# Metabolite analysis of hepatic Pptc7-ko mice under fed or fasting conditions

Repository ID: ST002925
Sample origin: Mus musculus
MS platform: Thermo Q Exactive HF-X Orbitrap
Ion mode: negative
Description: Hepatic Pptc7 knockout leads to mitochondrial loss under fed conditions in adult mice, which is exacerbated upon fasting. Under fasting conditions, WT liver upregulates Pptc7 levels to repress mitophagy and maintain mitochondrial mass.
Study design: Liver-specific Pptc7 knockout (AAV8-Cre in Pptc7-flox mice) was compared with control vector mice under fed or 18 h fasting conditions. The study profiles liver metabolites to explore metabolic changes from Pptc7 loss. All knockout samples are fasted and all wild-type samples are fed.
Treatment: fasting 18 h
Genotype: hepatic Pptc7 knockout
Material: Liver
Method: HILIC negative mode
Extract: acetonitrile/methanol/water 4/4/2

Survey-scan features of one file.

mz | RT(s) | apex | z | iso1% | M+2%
332.1114 | 677 | 1.6e6 | - | - | -
504.1247 | 677 | 6.2e5 | - | - | -
253.0092 | 678 | 3.7e6 | - | - | -
365.0016 | 678 | 2.7e6 | - | - | -
271.9313 | 678 | 1.9e6 | 1 | 17 | -
268.9738 | 678 | 1.9e6 | - | - | -
305.0276 | 678 | 1.8e6 | - | - | -
152.9949 | 678 | 1.7e6 | - | - | -
400.9711 | 678 | 1.3e6 | - | - | -
522.9204 | 678 | 8.7e5 | - | - | -
196.8943 | 678 | 6.9e5 | - | - | -
170.4580 | 678 | 5.6e5 | - | - | -
171.5559 | 678 | 5.3e5 | - | - | -
486.8992 | 678 | 5.1e5 | - | - | -
96.9686 | 679 | 4.4e6 | - | - | -
462.9535 | 679 | 3.7e6 | 1 | 12 | -
250.9876 | 679 | 3.2e6 | - | - | -
246.9677 | 679 | 3.0e6 | - | - | -
480.9640 | 679 | 3.0e6 | - | - | -
744.0843 | 679 | 3.0e6 | 1 | 24 | -
538.9794 | 679 | 2.5e6 | 1 | 11 | -
420.9972 | 679 | 1.9e6 | - | - | -
213.9608 | 679 | 1.8e6 | - | - | -
540.9307 | 679 | 1.7e6 | - | - | -
341.0039 | 679 | 1.7e6 | 1 | 19 | -
261.0014 | 679 | 1.6e6 | - | - | -
274.9801 | 679 | 1.6e6 | - | - | -
334.9466 | 679 | 1.5e6 | 1 | 15 | -
290.9399 | 679 | 1.4e6 | - | - | -
91.0291 | 679 | 1.2e6 | - | - | -
250.9725 | 679 | 1.2e6 | - | - | -
472.0621 | 679 | 1.1e6 | - | - | -
495.0420 | 679 | 1.1e6 | - | - | -
504.9095 | 679 | 1.1e6 | - | - | -
408.9214 | 679 | 1.1e6 | - | - | -
234.0015 | 679 | 8.3e5 | - | - | -
352.9573 | 679 | 8.0e5 | - | - | -
515.0332 | 679 | 8.0e5 | - | - | -
363.0332 | 679 | 7.3e5 | - | - | -
308.9502 | 679 | 6.3e5 | - | - | -
555.0084 | 679 | 5.6e5 | - | - | -
422.9487 | 679 | 3.4e6 | 1 | 18 | 10
327.9603 | 679 | 2.9e6 | - | - | -
328.9566 | 679 | 1.9e6 | - | - | -
386.9276 | 679 | 1.3e6 | - | - | -
460.9921 | 679 | 1.2e6 | - | - | -
382.5293 | 679 | 1.2e6 | - | - | -
410.5267 | 679 | 1.2e6 | - | - | -
248.7292 | 679 | 1.1e6 | - | - | -
401.5213 | 679 | 9.5e5 | - | - | -
272.0888 | 679 | 9.5e5 | - | - | -
174.9462 | 679 | 9.4e5 | - | - | -
354.0434 | 679 | 8.5e5 | - | - | -
430.9346 | 679 | 8.3e5 | - | - | -
766.0650 | 679 | 6.5e5 | - | - | -
404.9381 | 680 | 3.0e6 | 1 | 17 | 11
378.0261 | 680 | 2.5e6 | 1 | 13 | -
102.0550 | 680 | 2.5e6 | - | - | -
401.0250 | 680 | 2.2e6 | - | - | -
386.0620 | 680 | 1.9e6 | 1 | 11 | -
500.9260 | 680 | 1.2e6 | 1 | 29 | -
147.0483 | 680 | 1.1e6 | - | - | -
132.9139 | 680 | 8.1e5 | - | - | -
301.0521 | 680 | 7.9e5 | - | - | -
249.2343 | 680 | 6.5e5 | - | - | -
410.0078 | 680 | 6.0e5 | - | - | -
458.5206 | 680 | 5.2e5 | - | - | -
406.0016 | 680 | 2.9e6 | - | - | -
694.2216 | 680 | 1.9e6 | 1 | 30 | -
464.0977 | 680 | 1.4e6 | - | - | -
196.9027 | 680 | 1.3e6 | - | - | -
346.6069 | 680 | 1.1e6 | 2 | 30 | -
482.9154 | 680 | 6.0e5 | - | - | -
561.0970 | 680 | 5.9e5 | - | - | -
328.9377 | 680 | 5.6e5 | - | - | -
116.9275 | 681 | 4.8e6 | - | - | -
384.9662 | 681 | 4.7e6 | 1 | 12 | -
272.8830 | 681 | 3.2e6 | - | - | -
501.1313 | 681 | 3.2e6 | 1 | 18 | -
273.0379 | 681 | 2.9e6 | 1 | 8 | -
211.0008 | 681 | 2.3e6 | - | - | -
111.0078 | 681 | 1.4e6 | - | - | -
288.9785 | 681 | 1.1e6 | - | - | -
444.0675 | 681 | 1.0e6 | - | - | -
351.0152 | 681 | 8.2e5 | - | - | -
135.9700 | 681 | 7.5e5 | - | - | -
324.9450 | 681 | 6.7e5 | - | - | -
273.8829 | 681 | 6.4e5 | - | - | -
138.9792 | 681 | 6.4e5 | - | - | -
337.8979 | 681 | 5.2e5 | - | - | -
388.0138 | 682 | 2.4e6 | 1 | 11 | -
465.9906 | 682 | 1.8e6 | 1 | 18 | -
402.9950 | 682 | 1.6e6 | - | - | -
134.8937 | 682 | 1.3e6 | - | - | -
462.9440 | 682 | 1.0e6 | - | - | -
402.9763 | 682 | 9.7e5 | - | - | -
217.0825 | 682 | 9.2e5 | - | - | -
311.0149 | 682 | 8.9e5 | - | - | -
480.9539 | 682 | 8.7e5 | - | - | -
296.0516 | 682 | 7.9e5 | - | - | -
140.0109 | 682 | 6.6e5 | - | - | -
117.9277 | 682 | 6.4e5 | - | - | -
79.9563 | 682 | 9.7e5 | - | - | -
130.9564 | 682 | 7.7e5 | - | - | -
304.0607 | 683 | 3.4e6 | 1 | 11 | -
256.9190 | 683 | 8.0e5 | - | - | -
334.8964 | 683 | 5.9e5 | - | - | -
236.9527 | 684 | 2.2e6 | - | - | -
326.0739 | 684 | 7.5e5 | 2 | 33 | -
653.1555 | 684 | 6.9e5 | 1 | 23 | -
313.0440 | 685 | 2.6e6 | 1 | 10 | -
662.1574 | 685 | 1.4e6 | 1 | 25 | 13
330.5747 | 685 | 1.3e6 | 2 | 28 | -
123.9010 | 685 | 8.9e5 | - | - | -
395.0875 | 685 | 7.8e5 | 1 | 13 | -
140.9852 | 685 | 7.1e5 | - | - | -
350.8603 | 685 | 5.2e5 | - | - | -
237.9500 | 686 | 1.7e6 | - | - | -
462.1104 | 686 | 1.0e6 | 1 | 21 | -
101.0597 | 686 | 9.9e5 | - | - | -
295.9200 | 686 | 8.2e5 | - | - | -
254.0151 | 686 | 7.7e5 | - | - | -
220.0644 | 686 | 3.3e6 | 1 | 10 | 7
114.9352 | 686 | 9.2e5 | - | - | -
83.0491 | 686 | 6.2e5 | - | - | -
159.0654 | 686 | 6.2e5 | - | - | -
123.9010 | 687 | 8.3e5 | - | - | -
231.0271 | 687 | 6.1e5 | - | - | -
426.1617 | 687 | 5.6e5 | - | - | -
247.0568 | 688 | 1.9e6 | 1 | 9 | -
505.9885 | 688 | 1.5e6 | 1 | 12 | -
229.0461 | 688 | 5.5e5 | - | - | -
233.9238 | 689 | 3.5e6 | 1 | 12 | -
286.9118 | 689 | 3.0e6 | - | - | -
336.8985 | 689 | 2.4e6 | - | - | -
234.9211 | 689 | 2.4e6 | - | - | -
315.9269 | 689 | 1.9e6 | - | - | -
467.0348 | 689 | 1.5e6 | 1 | 10 | -
116.0244 | 689 | 1.2e6 | 1 | 9 | -
392.9075 | 689 | 1.0e6 | - | - | -
209.9336 | 689 | 8.5e5 | - | - | -
254.9607 | 689 | 7.9e5 | - | - | -
396.8649 | 689 | 7.2e5 | 1 | 27 | -
474.8421 | 689 | 6.8e5 | 1 | 31 | 27
335.9023 | 689 | 6.6e5 | - | - | -
174.9537 | 691 | 3.7e6 | - | - | -
259.0222 | 691 | 2.6e6 | 1 | 8 | -
505.9798 | 691 | 1.4e6 | - | - | -
252.9872 | 691 | 6.9e5 | 2 | 24 | -
210.9311 | 691 | 3.3e6 | - | - | -
312.8986 | 691 | 1.3e6 | - | - | -
157.0050 | 691 | 1.1e6 | - | - | -
294.8879 | 691 | 9.3e5 | - | - | -
393.9040 | 691 | 6.9e5 | - | - | -
263.4763 | 691 | 6.0e5 | - | - | -
95.9791 | 691 | 5.7e5 | - | - | -
203.0667 | 691 | 5.3e5 | - | - | -
292.9457 | 692 | 3.8e6 | - | - | -
314.9300 | 692 | 3.1e6 | - | - | -
430.8352 | 692 | 2.2e6 | 1 | 28 | 20
311.9014 | 692 | 2.1e6 | - | - | -
293.8908 | 692 | 1.5e6 | - | - | -
288.9087 | 692 | 1.3e6 | - | - | -
469.8852 | 692 | 1.2e6 | 1 | 28 | 18
508.8125 | 692 | 1.2e6 | 1 | 43 | 27
412.8246 | 692 | 7.6e5 | 1 | 29 | -
373.8973 | 692 | 7.4e5 | - | - | -
550.7691 | 692 | 7.3e5 | - | - | -
364.8889 | 692 | 7.1e5 | - | - | -
174.9609 | 692 | 7.0e5 | - | - | -
411.1282 | 692 | 7.0e5 | 2 | 34 | -
140.9853 | 692 | 6.3e5 | - | - | -
76.9690 | 692 | 6.0e5 | - | - | -
448.8459 | 692 | 5.9e5 | 1 | 30 | 19
156.9975 | 693 | 3.0e6 | - | - | -
307.1145 | 693 | 7.6e5 | - | - | -
293.9450 | 693 | 5.4e5 | - | - | -
275.0884 | 694 | 1.2e6 | - | - | -
195.9052 | 694 | 2.9e6 | - | - | -
290.0992 | 694 | 2.8e6 | - | - | -
261.0725 | 694 | 2.8e6 | 1 | 13 | -
318.5114 | 694 | 1.2e6 | - | - | -
91.0291 | 694 | 1.1e6 | - | - | -
192.9107 | 694 | 1.0e6 | - | - | -
444.9873 | 694 | 8.3e5 | - | - | -
196.9026 | 694 | 8.1e5 | - | - | -
518.0051 | 695 | 4.7e6 | 1 | 21 | -
367.0100 | 695 | 4.3e6 | - | - | -
88.9870 | 695 | 4.3e6 | - | - | -
288.0057 | 695 | 4.2e6 | - | - | -
547.0562 | 695 | 3.8e6 | 2 | 35 | -
195.0503 | 695 | 3.7e6 | 1 | 7 | -
232.9519 | 695 | 3.6e6 | - | - | -
248.9834 | 695 | 3.4e6 | - | - | -
298.0330 | 695 | 3.1e6 | - | - | -
400.0213 | 695 | 2.9e6 | 1 | 12 | -
165.0396 | 695 | 2.2e6 | - | - | -
422.0170 | 695 | 2.1e6 | - | - | -
565.0680 | 695 | 2.1e6 | 2 | 52 | -
147.0290 | 695 | 1.7e6 | - | - | -
111.0077 | 695 | 1.5e6 | - | - | -
326.9608 | 695 | 1.4e6 | - | - | -
574.0726 | 695 | 1.3e6 | 2 | 51 | -
378.0260 | 695 | 1.2e6 | - | - | -
322.9295 | 695 | 1.1e6 | - | - | -
226.9413 | 695 | 1.0e6 | - | - | -
556.0626 | 695 | 9.8e5 | 2 | 61 | -
198.9576 | 695 | 9.8e5 | - | - | -
585.0647 | 695 | 9.7e5 | - | - | -
274.1294 | 695 | 9.4e5 | - | - | -
129.0184 | 695 | 9.4e5 | - | - | -
365.9826 | 695 | 9.2e5 | - | - | -
135.0289 | 695 | 9.0e5 | - | - | -
205.0347 | 695 | 8.9e5 | - | - | -
212.9620 | 695 | 8.4e5 | - | - | -
232.0101 | 695 | 8.2e5 | - | - | -
604.0565 | 695 | 6.9e5 | 2 | 71 | -
477.9991 | 695 | 6.8e5 | - | - | -
336.9994 | 695 | 6.8e5 | - | - | -
401.0062 | 695 | 6.8e5 | - | - | -
192.0173 | 695 | 6.5e5 | - | - | -
595.9827 | 695 | 6.3e5 | - | - | -
478.0869 | 695 | 5.7e5 | - | - | -
148.9636 | 695 | 5.3e5 | - | - | -
442.0589 | 695 | 5.2e5 | - | - | -
613.0615 | 695 | 5.2e5 | - | - | -
384.0325 | 695 | 3.6e6 | 1 | 11 | -
209.0297 | 695 | 1.6e6 | - | - | -
156.9354 | 695 | 1.5e6 | - | - | -
461.9748 | 695 | 9.4e5 | 1 | 26 | -
367.9718 | 695 | 8.3e5 | - | - | -
382.3793 | 695 | 8.2e5 | - | - | -
184.9849 | 695 | 8.1e5 | - | - | -
356.3869 | 695 | 7.5e5 | - | - | -
332.8989 | 695 | 7.2e5 | - | - | -
573.0864 | 695 | 7.1e5 | - | - | -
504.8667 | 695 | 6.9e5 | - | - | -
519.9938 | 696 | 2.9e6 | 1 | 16 | -
579.9612 | 696 | 2.1e6 | 1 | 23 | -
482.0095 | 696 | 2.0e6 | - | - | -
361.6049 | 696 | 1.2e6 | - | - | -
725.1088 | 696 | 1.2e6 | 1 | 30 | -
420.0212 | 696 | 9.1e5 | - | - | -
362.4903 | 696 | 7.2e5 | - | - | -
308.0053 | 696 | 5.6e5 | - | - | -
174.7962 | 697 | 1.3e6 | - | - | -
428.1313 | 697 | 9.2e5 | 2 | 44 | -
273.0016 | 697 | 2.4e6 | - | - | -
257.1139 | 697 | 9.7e5 | - | - | -
292.9232 | 698 | 3.9e6 | - | - | -
334.8795 | 698 | 3.1e6 | - | - | -
314.9044 | 698 | 2.6e6 | - | - | -
505.9886 | 698 | 1.4e6 | 1 | 13 | -
198.9172 | 698 | 1.2e6 | - | - | -
158.9245 | 698 | 1.1e6 | - | - | -
272.9237 | 698 | 1.0e6 | - | - | -
197.8943 | 698 | 9.7e5 | 1 | 19 | -
336.8867 | 698 | 7.0e5 | - | - | -
414.8454 | 698 | 6.9e5 | - | - | -
236.9023 | 698 | 4.3e6 | - | - | -
394.8451 | 698 | 2.3e6 | 1 | 12 | -
336.0159 | 698 | 1.2e6 | - | - | -
454.8120 | 698 | 1.1e6 | - | - | -
373.1011 | 698 | 9.8e5 | - | - | -
679.1939 | 698 | 7.8e5 | - | - | -
412.8824 | 698 | 7.6e5 | - | - | -
436.8023 | 698 | 7.1e5 | - | - | -
80.9622 | 698 | 6.1e5 | - | - | -
392.8565 | 699 | 3.8e6 | 1 | 17 | -
332.8892 | 699 | 1.6e6 | - | - | -
255.9124 | 699 | 1.2e6 | - | - | -
514.7786 | 699 | 9.8e5 | 1 | 21 | -
410.8668 | 699 | 8.7e5 | 1 | 29 | -
91.0290 | 699 | 8.3e5 | - | - | -
287.0995 | 699 | 6.4e5 | - | - | -
296.8691 | 700 | 2.9e6 | - | - | -
315.8789 | 700 | 1.9e6 | - | - | -
512.7904 | 700 | 1.5e6 | 1 | 29 | -
316.8757 | 700 | 1.5e6 | - | - | -
452.8235 | 700 | 1.4e6 | 1 | 25 | -
470.8336 | 700 | 9.0e5 | - | - | -
303.1307 | 700 | 7.0e5 | - | - | -
194.9000 | 700 | 5.1e5 | - | - | -
434.8131 | 700 | 4.6e6 | 1 | 22 | -
274.8721 | 700 | 4.2e6 | - | - | -
432.0494 | 700 | 3.9e6 | 1 | 13 | -
319.0908 | 700 | 1.9e6 | - | - | -
452.0493 | 700 | 1.4e6 | - | - | -
256.9097 | 700 | 7.8e5 | - | - | -
579.0268 | 700 | 6.9e5 | - | - | -
398.1193 | 700 | 6.6e5 | - | - | -
436.0752 | 700 | 5.1e5 | - | - | -
474.0311 | 700 | 5.1e5 | - | - | -
510.0267 | 701 | 1.3e6 | - | - | -
152.0014 | 701 | 1.3e6 | - | - | -
174.9878 | 701 | 9.0e5 | - | - | -
275.8719 | 701 | 7.9e5 | - | - | -
299.1012 | 701 | 7.6e5 | - | - | -
345.0572 | 701 | 6.4e5 | - | - | -
174.9027 | 701 | 5.9e5 | - | - | -
301.0675 | 701 | 5.1e5 | - | - | -
91.0291 | 701 | 9.1e5 | - | - | -
652.1038 | 701 | 6.5e5 | 1 | 32 | -
128.0343 | 702 | 4.0e6 | - | - | -
117.0183 | 702 | 3.2e6 | 1 | 5 | -
166.0171 | 702 | 1.9e6 | - | - | -
142.0500 | 702 | 1.5e6 | - | - | -
88.0393 | 702 | 1.5e6 | - | - | -
781.2533 | 702 | 1.3e6 | 1 | 38 | -
88.9870 | 702 | 2.2e6 | - | - | -
390.1231 | 702 | 1.1e6 | 2 | 34 | -
131.0340 | 702 | 8.7e5 | - | - | -
530.8010 | 702 | 5.4e5 | - | - | -
176.9427 | 703 | 4.9e6 | - | - | -
236.9101 | 703 | 2.8e6 | - | - | -
176.9500 | 703 | 2.2e6 | - | - | -
352.8492 | 703 | 1.6e6 | 1 | 21 | -
248.9834 | 703 | 8.0e5 | - | - | -
486.6709 | 703 | 7.5e5 | 2 | 68 | -
494.7800 | 703 | 6.8e5 | - | - | -
276.8948 | 703 | 6.1e5 | - | - | -
252.6632 | 703 | 5.6e5 | 3 | 57 | -
294.8801 | 704 | 4.5e6 | - | - | -
235.9129 | 704 | 4.3e6 | 1 | 17 | -
426.8892 | 704 | 4.0e6 | 1 | 18 | -
203.0667 | 704 | 1.3e6 | - | - | -
432.8239 | 704 | 9.6e5 | - | - | -
114.9352 | 704 | 8.6e5 | - | - | -
338.8865 | 704 | 7.9e5 | - | - | -
295.8797 | 704 | 6.7e5 | - | - | -
356.8978 | 704 | 5.9e5 | - | - | -
354.8724 | 704 | 5.5e5 | - | - | -
485.9885 | 704 | 5.3e5 | - | - | -
188.0558 | 704 | 9.3e5 | - | - | -
372.8572 | 705 | 4.4e6 | 1 | 19 | -
450.8349 | 705 | 1.1e6 | - | - | -
313.8904 | 705 | 4.3e6 | - | - | -
259.0222 | 705 | 3.7e6 | 1 | 7 | -
486.8562 | 705 | 2.7e6 | 1 | 27 | 20
270.9347 | 705 | 2.2e6 | - | - | -
314.8880 | 705 | 1.7e6 | - | - | -
409.8782 | 705 | 1.7e6 | - | - | -
504.8669 | 705 | 1.7e6 | - | - | -
468.8456 | 705 | 1.6e6 | - | - | -
116.9275 | 705 | 1.6e6 | - | - | -
336.8984 | 705 | 1.6e6 | 1 | 22 | -
410.8769 | 705 | 1.0e6 | - | - | -
229.0825 | 705 | 9.5e5 | - | - | -
196.9027 | 705 | 7.9e5 | - | - | -
582.8441 | 705 | 6.8e5 | 1 | 32 | -
564.8331 | 705 | 6.8e5 | 1 | 39 | 25
130.9563 | 705 | 5.7e5 | - | - | -
350.8602 | 705 | 5.7e5 | - | - | -
428.8860 | 705 | 5.6e5 | - | - | -
350.9091 | 705 | 5.5e5 | - | - | -
442.0168 | 705 | 5.4e5 | - | - | -
273.8829 | 705 | 5.2e5 | - | - | -
292.8914 | 706 | 4.7e6 | - | - | -
272.8832 | 706 | 2.9e6 | - | - | -
195.9052 | 706 | 2.4e6 | 1 | 8 | -
600.0113 | 706 | 1.4e6 | - | - | -
492.6529 | 706 | 1.3e6 | 2 | 42 | -
311.9014 | 706 | 1.2e6 | - | - | -
200.0558 | 706 | 1.2e6 | - | - | -
336.9997 | 706 | 8.7e5 | - | - | -
192.9107 | 706 | 8.5e5 | - | - | -
540.0442 | 706 | 7.4e5 | - | - | -
339.4845 | 706 | 5.9e5 | - | - | -
335.9020 | 706 | 5.3e5 | - | - | -
84.9501 | 706 | 4.8e6 | - | - | -
347.4955 | 706 | 3.3e6 | 2 | 32 | -
370.8685 | 706 | 3.2e6 | 1 | 23 | -
233.9238 | 706 | 2.7e6 | - | - | -
554.1231 | 706 | 2.1e6 | 1 | 19 | -
338.4901 | 706 | 2.0e6 | - | - | -
484.0487 | 706 | 1.6e6 | 1 | 18 | -
309.5033 | 706 | 1.1e6 | - | - | -
293.8908 | 706 | 1.0e6 | - | - | -
356.5008 | 706 | 1.0e6 | 2 | 35 | -
317.5118 | 706 | 8.9e5 | - | - | -
208.5343 | 706 | 8.7e5 | - | - | -
386.4844 | 706 | 8.5e5 | 2 | 25 | -
395.4893 | 706 | 8.4e5 | - | - | -
430.8355 | 706 | 6.4e5 | 1 | 24 | -
377.4791 | 706 | 6.4e5 | - | - | -
230.3018 | 706 | 5.3e5 | - | - | -
208.9341 | 707 | 2.5e6 | - | - | -
74.0237 | 707 | 2.4e6 | - | - | -
210.9311 | 707 | 9.9e5 | - | - | -
292.9457 | 708 | 3.1e6 | - | - | -
234.9209 | 708 | 1.9e6 | - | - | -
91.0291 | 708 | 9.2e5 | - | - | -
500.0226 | 708 | 7.7e5 | - | - | -
661.0647 | 708 | 6.6e5 | 1 | 30 | -
313.9308 | 708 | 3.3e6 | - | - | -
236.9527 | 708 | 8.1e5 | 1 | 21 | -
314.9298 | 708 | 5.9e5 | - | - | -
569.1031 | 708 | 5.4e5 | - | - | -
237.9501 | 708 | 5.2e5 | - | - | -
547.1212 | 709 | 4.1e6 | 1 | 19 | 32
